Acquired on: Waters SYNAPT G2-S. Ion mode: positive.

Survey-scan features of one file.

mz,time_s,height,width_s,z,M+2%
1171.298,1164,3.8e2,12,-,-
802.212,1164,3.8e2,8,-,-
1194.027,1164,3.7e2,3,-,-
1196.026,1165,4.0e2,11,-,-
1057.251,1168,8.2e2,9,-,-
710.171,1169,5.1e2,10,1,-
715.030,1169,3.9e2,12,-,-
605.036,1170,4.6e2,25,-,-
877.221,1170,4.4e2,12,1,-
242.277,1170,6.5e2,10,-,-
337.087,1170,5.9e2,9,-,-
1131.257,1171,7.7e2,20,-,-
258.272,1171,6.0e2,3,-,-
711.038,1171,4.6e2,3,-,-
364.175,1171,4.2e2,17,-,-
605.030,1171,3.7e2,6,-,-
1169.291,1171,5.4e2,2,-,-
910.221,1171,4.7e2,5,-,-
1095.261,1172,7.3e2,4,-,-
654.218,1172,3.7e2,10,-,-
327.189,1172,4.6e2,2,-,-
1129.275,1172,5.5e2,6,-,-
107.015,1174,4.3e2,6,-,-
1023.266,1175,6.5e2,4,-,-
550.600,1175,4.2e2,5,-,-
836.186,1175,4.2e2,3,-,-
1055.274,1175,3.9e2,5,-,-
983.215,1175,6.0e2,4,-,-
355.055,1175,5.1e2,10,-,-
614.144,1175,4.1e2,6,-,-
985.229,1177,3.9e2,9,-,-
538.134,1177,7.6e2,4,-,-
1097.262,1177,7.5e2,3,-,-
1099.267,1177,5.4e2,8,-,-
391.039,1177,5.3e2,11,-,-
875.235,1177,7.1e2,9,-,-
503.028,1178,5.5e2,3,-,-
1058.243,1179,8.0e2,13,1,-
1095.279,1179,6.8e2,4,-,-
660.036,1179,4.4e2,13,-,-
